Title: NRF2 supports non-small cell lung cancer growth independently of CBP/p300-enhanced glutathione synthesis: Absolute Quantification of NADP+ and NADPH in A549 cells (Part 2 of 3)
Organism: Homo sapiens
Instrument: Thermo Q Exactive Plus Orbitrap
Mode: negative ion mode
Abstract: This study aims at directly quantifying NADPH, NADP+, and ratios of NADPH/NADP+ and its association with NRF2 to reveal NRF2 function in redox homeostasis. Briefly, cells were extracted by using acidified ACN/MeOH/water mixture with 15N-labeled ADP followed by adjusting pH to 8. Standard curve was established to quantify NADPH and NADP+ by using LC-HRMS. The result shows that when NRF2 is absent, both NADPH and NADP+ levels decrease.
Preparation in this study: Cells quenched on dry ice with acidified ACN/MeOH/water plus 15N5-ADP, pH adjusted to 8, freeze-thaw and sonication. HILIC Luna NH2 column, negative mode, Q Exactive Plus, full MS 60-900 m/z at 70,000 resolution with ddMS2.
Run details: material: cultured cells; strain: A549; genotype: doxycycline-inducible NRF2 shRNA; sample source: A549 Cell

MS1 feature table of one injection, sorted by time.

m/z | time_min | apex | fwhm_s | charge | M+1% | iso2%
298.932 | 3.46 | 4.0e5 | 9 | - | - | -
414.847 | 3.46 | 3.8e5 | 6 | - | - | -
434.866 | 3.46 | 3.0e5 | 6 | - | - | -
526.825 | 3.46 | 2.1e5 | 5 | - | - | -
624.802 | 3.46 | 1.3e5 | 6 | - | - | -
276.895 | 3.46 | 1.3e5 | 6 | - | - | -
514.781 | 3.46 | 1.0e5 | 2 | - | - | -
218.933 | 3.46 | 9.7e4 | 6 | - | - | -
258.952 | 3.46 | 9.5e4 | 9 | - | - | -
744.762 | 3.46 | 8.2e4 | 2 | - | - | -
294.906 | 3.46 | 7.8e4 | 5 | - | - | -
728.796 | 3.46 | 7.8e4 | 3 | - | - | -
150.948 | 3.46 | 6.6e4 | 5 | - | - | -
238.900 | 3.47 | 1.7e5 | 8 | - | - | -
179.885 | 3.47 | 1.6e5 | 6 | - | - | -
335.879 | 3.47 | 1.2e5 | 6 | - | - | -
238.982 | 3.47 | 1.2e5 | 10 | - | - | -
472.810 | 3.47 | 8.6e4 | 10 | - | - | -
316.869 | 3.47 | 8.6e4 | 6 | - | - | -
178.885 | 3.48 | 1.5e6 | 6 | - | - | -
426.013 | 3.48 | 5.3e5 | 3 | 1 | 12 | -
296.886 | 3.48 | 4.6e5 | 10 | - | - | -
197.895 | 3.48 | 3.7e5 | 5 | 1 | 17 | -
354.839 | 3.48 | 1.3e5 | 4 | - | - | -
198.894 | 3.48 | 9.1e4 | 6 | - | - | -
214.883 | 3.48 | 8.1e4 | 7 | - | - | -
450.830 | 3.48 | 3.2e5 | 7 | - | - | -
240.943 | 3.48 | 2.9e5 | 10 | - | - | -
176.890 | 3.48 | 8.9e4 | 4 | - | - | -
334.880 | 3.49 | 1.9e6 | 7 | - | - | -
454.813 | 3.49 | 1.4e5 | 8 | - | - | -
646.785 | 3.49 | 1.0e5 | 6 | - | - | -
554.824 | 3.49 | 9.9e4 | 4 | - | - | -
390.883 | 3.49 | 8.2e4 | 5 | - | - | -
394.846 | 3.49 | 7.1e5 | 7 | 1 | 13 | 7
352.891 | 3.49 | 5.4e5 | 7 | - | - | -
237.903 | 3.49 | 2.9e5 | 8 | - | - | -
297.869 | 3.49 | 1.7e5 | 7 | - | - | -
298.866 | 3.49 | 1.1e5 | 5 | - | - | -
436.803 | 3.49 | 1.0e5 | 7 | - | - | -
238.907 | 3.49 | 9.7e4 | 5 | - | - | -
218.892 | 3.49 | 8.1e4 | 8 | - | - | -
61.021 | 3.49 | 7.8e4 | 4 | - | - | -
256.910 | 3.50 | 1.3e5 | 8 | - | - | -
154.948 | 3.50 | 1.9e6 | 2 | - | - | -
141.012 | 3.50 | 2.4e5 | 9 | - | - | -
296.870 | 3.51 | 1.8e6 | 8 | - | - | -
191.020 | 3.51 | 2.0e5 | 4 | - | - | -
255.913 | 3.51 | 2.0e5 | 8 | - | - | -
316.877 | 3.51 | 1.5e5 | 3 | - | - | -
452.824 | 3.51 | 1.1e5 | 3 | 1 | 27 | -
276.941 | 3.51 | 1.0e6 | 14 | - | - | -
374.847 | 3.51 | 9.8e5 | 5 | 1 | 15 | 7
94.981 | 3.51 | 7.8e5 | 2 | - | - | -
274.873 | 3.51 | 7.5e5 | 3 | - | - | -
365.164 | 3.51 | 6.4e5 | 7 | 1 | 19 | -
156.937 | 3.51 | 5.3e5 | 9 | - | - | -
272.924 | 3.51 | 4.4e5 | 2 | - | - | -
392.857 | 3.51 | 4.3e5 | 3 | 1 | 19 | -
332.891 | 3.51 | 3.4e5 | 2 | 1 | 13 | -
350.901 | 3.51 | 3.4e5 | 2 | - | - | -
336.962 | 3.51 | 3.3e5 | 12 | - | - | -
434.814 | 3.51 | 2.9e5 | 3 | 1 | 24 | -
315.880 | 3.51 | 2.4e5 | 8 | - | - | -
410.868 | 3.51 | 2.2e5 | 2 | - | - | -
470.835 | 3.51 | 1.6e5 | 3 | - | - | -
93.035 | 3.51 | 1.5e5 | 6 | - | - | -
336.878 | 3.51 | 1.3e5 | 12 | - | - | -
256.862 | 3.51 | 1.3e5 | 3 | - | - | -
284.948 | 3.51 | 1.3e5 | 2 | - | - | -
275.872 | 3.51 | 1.2e5 | 3 | - | - | -
88.988 | 3.51 | 1.0e5 | 3 | - | - | -
256.918 | 3.51 | 1.0e5 | 4 | - | - | -
512.791 | 3.51 | 8.7e4 | 2 | - | - | -
228.921 | 3.51 | 8.1e4 | 2 | - | - | -
430.827 | 3.51 | 7.9e4 | 1 | - | - | -
291.084 | 3.51 | 7.8e4 | 2 | - | - | -
174.940 | 3.51 | 7.2e4 | 5 | - | - | -
235.913 | 3.52 | 8.6e5 | 2 | 1 | 18 | -
236.911 | 3.52 | 6.3e5 | 2 | - | - | -
175.947 | 3.52 | 4.8e5 | 10 | - | - | -
116.929 | 3.52 | 4.1e5 | 2 | - | - | -
313.891 | 3.52 | 3.7e5 | 2 | 1 | 29 | -
295.880 | 3.52 | 3.6e5 | 2 | - | - | -
352.851 | 3.52 | 2.6e5 | 3 | 1 | 22 | -
216.903 | 3.52 | 1.5e5 | 2 | - | - | -
176.951 | 3.52 | 1.4e5 | 10 | - | - | -
255.114 | 3.52 | 8.8e4 | 2 | - | - | -
291.031 | 3.52 | 7.5e4 | 4 | - | - | -
348.912 | 3.52 | 9.1e5 | 2 | 1 | 16 | -
390.869 | 3.52 | 9.0e5 | 2 | 1 | 19 | -
372.858 | 3.52 | 7.2e5 | 2 | 1 | 20 | -
408.879 | 3.52 | 6.8e5 | 2 | 1 | 22 | -
253.924 | 3.52 | 5.2e5 | 2 | 1 | 21 | -
426.890 | 3.52 | 4.5e5 | 2 | 1 | 15 | -
270.935 | 3.52 | 4.4e5 | 2 | - | - | -
486.857 | 3.52 | 2.8e5 | 2 | 1 | 25 | -
76.970 | 3.52 | 2.5e5 | 9 | - | - | -
352.927 | 3.52 | 2.3e5 | 15 | - | - | -
468.846 | 3.52 | 2.1e5 | 2 | - | - | -
504.868 | 3.52 | 1.5e5 | 2 | - | - | -
564.834 | 3.52 | 1.3e5 | 2 | - | - | -
262.925 | 3.52 | 9.4e4 | 13 | - | - | -
412.873 | 3.52 | 9.3e4 | 6 | - | - | -
582.845 | 3.52 | 7.9e4 | 2 | - | - | -
432.825 | 3.52 | 7.4e4 | 2 | - | - | -
101.025 | 3.53 | 1.1e6 | 4 | 1 | 4 | -
306.077 | 3.53 | 5.3e5 | 2 | 1 | 15 | -
73.030 | 3.53 | 4.5e5 | 7 | - | - | -
132.982 | 3.53 | 3.8e5 | 11 | - | - | -
260.893 | 3.53 | 6.7e4 | 6 | - | - | -
84.951 | 3.53 | 4.8e5 | 2 | - | - | -
195.051 | 3.53 | 2.9e5 | 3 | - | - | -
179.056 | 3.53 | 1.4e5 | 3 | - | - | -
129.020 | 3.53 | 1.3e5 | 8 | - | - | -
161.046 | 3.53 | 1.1e5 | 3 | - | - | -
175.061 | 3.53 | 8.4e4 | 5 | - | - | -
396.957 | 3.53 | 6.7e4 | 1 | - | - | -
155.947 | 3.54 | 1.2e6 | 1 | - | - | -
208.935 | 3.54 | 5.0e5 | 2 | - | - | -
358.944 | 3.54 | 2.1e5 | 8 | - | - | -
210.932 | 3.54 | 1.9e5 | 2 | - | - | -
147.030 | 3.54 | 1.8e5 | 3 | - | - | -
282.958 | 3.54 | 1.6e5 | 8 | - | - | -
286.912 | 3.54 | 1.5e5 | 2 | - | - | -
85.030 | 3.54 | 7.2e4 | 8 | - | - | -
401.079 | 3.54 | 6.8e4 | 4 | - | - | -
155.002 | 3.55 | 3.7e5 | 18 | - | - | -
235.953 | 3.55 | 9.2e4 | 5 | - | - | -
216.989 | 3.55 | 8.9e4 | 5 | - | - | -
187.010 | 3.55 | 8.3e4 | 30 | - | - | -
418.882 | 3.55 | 7.4e4 | 5 | - | - | -
172.950 | 3.55 | 6.9e4 | 3 | - | - | -
288.909 | 3.55 | 6.8e4 | 2 | - | - | -
80.964 | 3.55 | 1.5e5 | 2 | - | - | -
155.947 | 3.56 | 1.4e6 | 2 | - | - | -
132.982 | 3.56 | 4.2e5 | 2 | - | - | -
61.989 | 3.57 | 1.5e6 | 13 | - | - | -
99.926 | 3.58 | 3.7e5 | 4 | - | - | -
360.977 | 3.58 | 1.4e5 | 18 | 1 | 14 | -
440.948 | 3.58 | 1.2e5 | 10 | - | - | -
434.930 | 3.58 | 9.7e4 | 9 | - | - | -
76.970 | 3.58 | 3.4e5 | 4 | - | - | -
188.972 | 3.58 | 1.1e5 | 18 | - | - | -
141.012 | 3.59 | 2.8e5 | 7 | - | - | -
96.976 | 3.59 | 2.0e5 | 6 | - | - | -
216.989 | 3.59 | 1.1e5 | 16 | - | - | -
165.020 | 3.60 | 4.4e5 | 8 | 1 | 9 | -
82.954 | 3.60 | 1.7e6 | 8 | - | - | -
84.951 | 3.60 | 6.4e5 | 3 | - | - | -
132.982 | 3.60 | 4.6e5 | 6 | - | - | -
284.991 | 3.60 | 2.9e5 | 459 | 1 | 12 | -
359.015 | 3.60 | 6.9e4 | 12 | - | - | -
90.972 | 3.61 | 7.1e4 | 13 | - | - | -
117.929 | 3.62 | 4.8e5 | 2 | - | - | -
154.954 | 3.62 | 9.5e4 | 13 | - | - | -
142.021 | 3.63 | 1.6e6 | 8 | - | - | -
76.970 | 3.63 | 3.2e5 | 5 | - | - | -
94.981 | 3.63 | 1.0e6 | 10 | - | - | -
96.960 | 3.63 | 1.6e5 | 22 | - | - | -
100.926 | 3.64 | 2.8e5 | 2 | - | - | -
375.996 | 3.64 | 1.3e5 | 31 | - | - | -
118.927 | 3.64 | 2.5e5 | 2 | - | - | -
428.838 | 3.64 | 9.3e4 | 4 | - | - | -
117.929 | 3.65 | 1.1e6 | 2 | 1 | 9 | -
274.881 | 3.65 | 4.5e5 | 5 | 1 | 4 | -
351.861 | 3.65 | 1.7e5 | 5 | - | - | -
178.893 | 3.66 | 7.6e4 | 4 | - | - | -
192.912 | 3.66 | 1.1e6 | 5 | - | - | -
177.903 | 3.66 | 6.9e5 | 5 | - | - | -
114.934 | 3.66 | 5.3e5 | 5 | - | - | -
100.926 | 3.66 | 4.4e5 | 2 | - | - | -
159.893 | 3.66 | 2.8e5 | 4 | - | - | -
158.939 | 3.66 | 2.1e5 | 4 | - | - | -
97.932 | 3.66 | 1.7e5 | 5 | - | - | -
134.895 | 3.66 | 9.8e4 | 5 | - | - | -
178.903 | 3.66 | 9.6e4 | 5 | - | - | -
101.925 | 3.66 | 9.5e4 | 4 | - | - | -
270.889 | 3.67 | 2.6e5 | 5 | - | - | -
82.954 | 3.67 | 1.3e6 | 2 | - | - | -
273.883 | 3.67 | 1.1e6 | 5 | 1 | 6 | 7
196.904 | 3.67 | 8.9e5 | 5 | - | - | -
177.896 | 3.67 | 3.9e5 | 4 | 1 | 6 | 6
352.858 | 3.67 | 1.1e5 | 5 | 1 | 24 | -
366.994 | 3.67 | 7.2e4 | 17 | - | - | -
350.861 | 3.68 | 6.2e5 | 5 | - | - | -
76.970 | 3.68 | 3.3e5 | 2 | - | - | -
247.057 | 3.68 | 1.4e5 | 3 | - | - | -
174.901 | 3.68 | 1.3e5 | 4 | - | - | -
290.894 | 3.68 | 8.0e4 | 5 | - | - | -
60.017 | 3.69 | 1.9e6 | 1 | - | - | -
94.981 | 3.71 | 1.1e6 | 4 | - | - | -
181.015 | 3.71 | 5.8e5 | 6 | 1 | 8 | -
195.030 | 3.71 | 1.6e5 | 9 | - | - | -
142.021 | 3.72 | 1.7e6 | 4 | - | - | -
175.043 | 3.72 | 9.4e5 | 13 | - | - | -
99.007 | 3.72 | 2.3e5 | 22 | - | - | -
93.035 | 3.72 | 1.6e5 | 5 | - | - | -
76.970 | 3.72 | 3.2e5 | 3 | - | - | -
84.951 | 3.73 | 6.8e5 | 2 | - | - | -
172.951 | 3.73 | 8.0e4 | 12 | - | - | -
256.919 | 3.73 | 6.7e4 | 2 | - | - | -
61.989 | 3.74 | 1.3e6 | 2 | - | - | -
94.981 | 3.75 | 1.1e6 | 2 | - | - | -
155.947 | 3.76 | 1.7e6 | 7 | - | - | -
172.952 | 3.77 | 8.6e4 | 4 | - | - | -
141.012 | 3.77 | 2.8e5 | 13 | - | - | -
83.025 | 3.77 | 1.9e5 | 4 | - | - | -
76.970 | 3.78 | 3.3e5 | 3 | - | - | -
96.009 | 3.79 | 6.8e4 | 2 | - | - | -
128.036 | 3.79 | 1.0e5 | 3 | - | - | -
285.073 | 3.80 | 1.6e6 | 2 | 1 | 11 | 1
173.958 | 3.80 | 1.3e6 | 35 | - | - | -
61.989 | 3.80 | 1.3e6 | 29 | - | - | -
94.981 | 3.80 | 1.1e6 | 7 | - | - | -
175.043 | 3.80 | 1.1e6 | 6 | - | - | -
325.066 | 3.80 | 5.0e5 | 3 | 1 | 11 | -
73.030 | 3.80 | 4.4e5 | 8 | - | - | -
401.052 | 3.80 | 1.0e5 | 3 | - | - | -
78.959 | 3.82 | 1.7e6 | 2 | - | - | -
76.970 | 3.83 | 3.1e5 | 2 | - | - | -
156.944 | 3.83 | 1.3e6 | 26 | - | - | -
136.937 | 3.83 | 1.6e5 | 34 | - | - | -
78.959 | 3.85 | 1.6e6 | 1 | - | - | -
60.017 | 3.85 | 1.8e6 | 1 | - | - | -
76.970 | 3.85 | 3.2e5 | 3 | - | - | -
111.009 | 3.86 | 2.5e5 | 1 | - | - | -
142.021 | 3.86 | 1.6e6 | 5 | - | - | -
175.043 | 3.86 | 1.0e6 | 4 | - | - | -
132.982 | 3.86 | 3.8e5 | 10 | - | - | -
172.951 | 3.86 | 9.3e4 | 11 | - | - | -
82.954 | 3.87 | 6.9e5 | 5 | - | - | -
111.009 | 3.88 | 3.7e5 | 2 | 1 | 7 | -
310.970 | 3.88 | 1.1e5 | 3 | - | - | -
273.023 | 3.88 | 1.1e5 | 3 | - | - | -
184.977 | 3.88 | 1.1e5 | 3 | - | - | -
295.005 | 3.88 | 9.7e4 | 3 | - | - | -
370.991 | 3.88 | 7.3e4 | 3 | - | - | -
85.030 | 3.88 | 6.7e4 | 5 | - | - | -
288.988 | 3.88 | 2.8e5 | 3 | 1 | 9 | -
213.002 | 3.88 | 1.6e5 | 3 | - | - | -
172.951 | 3.88 | 8.5e4 | 6 | - | - | -
94.981 | 3.89 | 1.1e6 | 4 | - | - | -
275.018 | 3.89 | 9.5e4 | 3 | - | - | -
156.991 | 3.90 | 4.1e5 | 6 | - | - | -
116.929 | 3.90 | 4.0e5 | 4 | - | - | -
189.041 | 3.91 | 9.7e4 | 5 | - | - | -
60.017 | 3.92 | 1.8e6 | 3 | - | - | -
78.959 | 3.92 | 1.2e6 | 22 | - | - | -
175.043 | 3.92 | 1.0e6 | 3 | - | - | -
60.017 | 3.94 | 1.7e6 | 1 | 1 | 3 | -
68.996 | 3.94 | 1.1e5 | 46 | - | - | -
290.968 | 3.94 | 6.6e4 | 3 | - | - | -
82.954 | 3.95 | 6.3e5 | 6 | - | - | -
89.025 | 3.95 | 2.2e5 | 11 | - | - | -
121.030 | 3.95 | 1.4e5 | 3 | - | - | -
96.970 | 3.97 | 1.0e6 | 5 | - | - | -
292.892 | 3.97 | 8.7e5 | 448 | - | - | -
132.982 | 3.97 | 3.9e5 | 8 | - | - | -
116.929 | 3.97 | 3.3e5 | 1 | - | - | -
217.014 | 3.97 | 2.6e5 | 49 | - | - | -
60.017 | 3.97 | 1.9e6 | 2 | 1 | 3 | -
156.944 | 3.97 | 1.2e6 | 5 | - | - | -
94.981 | 3.97 | 1.1e6 | 6 | - | - | -
175.025 | 3.97 | 1.3e5 | 3 | - | - | -
172.951 | 3.98 | 1.0e5 | 12 | - | - | -
156.991 | 3.99 | 4.0e5 | 5 | - | - | -
116.929 | 3.99 | 3.4e5 | 3 | - | - | -
142.021 | 4.01 | 1.5e6 | 3 | - | - | -
156.991 | 4.01 | 3.8e5 | 11 | - | - | -
60.017 | 4.02 | 1.7e6 | 1 | - | - | -
82.954 | 4.02 | 5.0e5 | 3 | - | - | -
60.017 | 4.04 | 1.8e6 | 2 | - | - | -
155.002 | 4.04 | 3.8e5 | 37 | - | - | -
184.986 | 4.04 | 3.4e5 | 3 | - | - | -
117.020 | 4.04 | 1.3e5 | 7 | - | - | -
154.942 | 4.04 | 1.2e5 | 14 | - | - | -
579.028 | 4.05 | 6.6e5 | 3 | 1 | 17 | -
82.954 | 4.05 | 6.2e5 | 1 | - | - | -
116.929 | 4.05 | 2.9e5 | 5 | - | - | -
132.982 | 4.05 | 3.5e5 | 3 | - | - | -
289.010 | 4.05 | 3.2e5 | 3 | 2 | 19 | -
99.007 | 4.05 | 2.1e5 | 10 | - | - | -
300.001 | 4.05 | 1.3e5 | 3 | 2 | 26 | -
601.010 | 4.05 | 1.1e5 | 3 | 1 | 24 | -
96.970 | 4.06 | 8.2e5 | 1 | - | - | -
402.995 | 4.06 | 1.5e5 | 3 | - | - | -
312.899 | 4.07 | 7.1e4 | 221 | - | - | -
156.944 | 4.08 | 1.3e6 | 10 | - | - | -
175.043 | 4.08 | 1.1e6 | 9 | - | - | -
96.970 | 4.08 | 8.4e5 | 5 | - | - | -
218.963 | 4.08 | 3.7e5 | 286 | - | - | -
76.970 | 4.08 | 3.1e5 | 5 | - | - | -
129.020 | 4.08 | 2.2e5 | 3 | - | - | -
293.891 | 4.08 | 1.7e5 | 322 | - | - | -
172.951 | 4.08 | 1.0e5 | 19 | - | - | -
155.947 | 4.08 | 1.9e6 | 11 | - | - | -
82.954 | 4.08 | 4.4e5 | 2 | - | - | -
132.982 | 4.08 | 3.6e5 | 4 | - | - | -
60.017 | 4.09 | 1.7e6 | 1 | - | - | -
73.030 | 4.09 | 4.1e5 | 3 | - | - | -
85.030 | 4.09 | 3.5e5 | 2 | - | - | -
82.954 | 4.11 | 4.6e5 | 5 | - | - | -
168.991 | 4.11 | 2.1e5 | 3 | - | - | -
94.981 | 4.12 | 1.1e6 | 6 | - | - | -
129.020 | 4.12 | 9.0e5 | 3 | 1 | 6 | -
85.030 | 4.12 | 5.5e5 | 2 | 1 | 5 | -
111.009 | 4.12 | 1.7e5 | 3 | - | - | -
73.030 | 4.12 | 4.1e5 | 6 | - | - | -
83.025 | 4.13 | 2.0e5 | 21 | - | - | -
61.018 | 4.14 | 1.9e6 | 3 | - | - | -
89.025 | 4.14 | 2.3e5 | 20 | - | - | -
172.952 | 4.16 | 9.1e4 | 9 | - | - | -
96.970 | 4.17 | 7.2e5 | 8 | - | - | -
310.902 | 4.17 | 4.6e5 | 451 | - | - | -
76.970 | 4.17 | 3.0e5 | 2 | - | - | -
60.017 | 4.18 | 1.9e6 | 5 | - | - | -
94.981 | 4.18 | 1.1e6 | 3 | - | - | -
172.964 | 4.18 | 7.7e4 | 9 | - | - | -
175.043 | 4.19 | 1.1e6 | 5 | - | - | -
336.899 | 4.19 | 2.5e5 | 327 | - | - | -
60.017 | 4.20 | 1.8e6 | 2 | - | - | -
156.991 | 4.20 | 3.6e5 | 10 | - | - | -
370.869 | 4.20 | 2.6e5 | 130 | 1 | 28 | -
142.021 | 4.22 | 1.5e6 | 6 | - | - | -
73.030 | 4.22 | 3.8e5 | 2 | - | - | -
132.982 | 4.22 | 3.5e5 | 9 | - | - | -
76.970 | 4.22 | 3.0e5 | 2 | - | - | -
60.017 | 4.22 | 1.8e6 | 1 | - | - | -
94.981 | 4.24 | 1.1e6 | 3 | - | - | -
76.970 | 4.24 | 3.1e5 | 2 | - | - | -
172.951 | 4.25 | 8.7e4 | 6 | - | - | -
60.017 | 4.26 | 1.7e6 | 1 | - | - | -
96.970 | 4.26 | 5.9e5 | 5 | - | - | -
82.954 | 4.26 | 3.8e5 | 3 | - | - | -
61.989 | 4.27 | 9.9e5 | 2 | - | - | -
116.929 | 4.27 | 2.4e5 | 6 | - | - | -
166.975 | 4.27 | 7.4e4 | 2 | - | - | -
96.960 | 4.28 | 9.1e4 | 5 | - | - | -
60.017 | 4.28 | 1.8e6 | 2 | - | - | -
94.981 | 4.28 | 1.1e6 | 3 | - | - | -
73.030 | 4.29 | 3.8e5 | 2 | - | - | -
175.043 | 4.29 | 1.1e6 | 6 | - | - | -
132.982 | 4.29 | 3.1e5 | 2 | - | - | -
402.995 | 4.29 | 9.0e4 | 3 | - | - | -
60.017 | 4.30 | 1.8e6 | 1 | 1 | 3 | -
311.902 | 4.30 | 9.7e4 | 262 | - | - | -
234.929 | 4.30 | 8.9e4 | 192 | - | - | -
172.951 | 4.31 | 9.7e4 | 11 | - | - | -
335.902 | 4.31 | 6.8e4 | 119 | - | - | -
370.924 | 4.31 | 7.6e4 | 123 | - | - | -
175.043 | 4.32 | 1.0e6 | 2 | - | - | -
61.989 | 4.32 | 1.0e6 | 6 | - | - | -
82.954 | 4.32 | 4.2e5 | 12 | - | - | -
73.030 | 4.32 | 3.9e5 | 2 | - | - | -
76.970 | 4.32 | 3.3e5 | 3 | - | - | -
83.025 | 4.32 | 1.8e5 | 4 | - | - | -
310.036 | 4.32 | 1.1e5 | 12 | - | - | -
99.007 | 4.33 | 2.0e5 | 4 | - | - | -
78.959 | 4.35 | 5.9e5 | 4 | - | - | -
96.970 | 4.35 | 4.9e5 | 1 | - | - | -
73.030 | 4.35 | 3.8e5 | 3 | - | - | -
156.991 | 4.35 | 3.4e5 | 31 | - | - | -
401.078 | 4.35 | 1.1e5 | 25 | - | - | -
60.017 | 4.36 | 1.8e6 | 5 | - | - | -
99.007 | 4.36 | 2.1e5 | 7 | - | - | -
155.947 | 4.37 | 1.9e6 | 5 | - | - | -
156.057 | 4.37 | 2.8e5 | 379 | - | - | -
294.889 | 4.37 | 1.2e5 | 398 | - | - | -
96.960 | 4.37 | 1.1e5 | 105 | - | - | -
209.010 | 4.38 | 1.1e5 | 4 | - | - | -
61.989 | 4.39 | 9.6e5 | 1 | - | - | -
83.025 | 4.39 | 1.9e5 | 3 | - | - | -
60.020 | 4.39 | 6.6e4 | 7 | - | - | -
154.954 | 4.41 | 1.2e5 | 27 | - | - | -
78.959 | 4.42 | 5.1e5 | 4 | - | - | -
156.944 | 4.43 | 1.1e6 | 4 | - | - | -
258.921 | 4.43 | 1.6e5 | 222 | - | - | -
60.017 | 4.45 | 1.8e6 | 6 | - | - | -
94.981 | 4.45 | 1.1e6 | 10 | - | - | -
175.043 | 4.45 | 1.0e6 | 7 | - | - | -
73.030 | 4.45 | 3.7e5 | 4 | - | - | -
96.970 | 4.47 | 4.7e5 | 5 | - | - | -
76.970 | 4.47 | 3.3e5 | 7 | - | - | -
60.017 | 4.48 | 1.8e6 | 1 | - | - | -
61.989 | 4.48 | 9.9e5 | 31 | - | - | -
82.954 | 4.49 | 3.0e5 | 4 | - | - | -
156.944 | 4.49 | 1.3e6 | 2 | - | - | -
175.043 | 4.49 | 1.1e6 | 5 | - | - | -
73.030 | 4.49 | 4.1e5 | 3 | - | - | -
132.982 | 4.49 | 3.1e5 | 8 | - | - | -
60.017 | 4.50 | 1.7e6 | 1 | 1 | 4 | -
83.025 | 4.50 | 1.9e5 | 3 | - | - | -
448.005 | 4.50 | 1.4e5 | 4 | - | - | -
426.023 | 4.51 | 1.0e6 | 4 | 1 | 10 | 3
431.008 | 4.51 | 2.6e5 | 4 | 1 | 12 | -
172.951 | 4.51 | 9.2e4 | 13 | - | - | -
60.017 | 4.51 | 1.7e6 | 1 | - | - | -
155.947 | 4.53 | 1.7e6 | 2 | - | - | -
78.959 | 4.53 | 4.3e5 | 4 | - | - | -
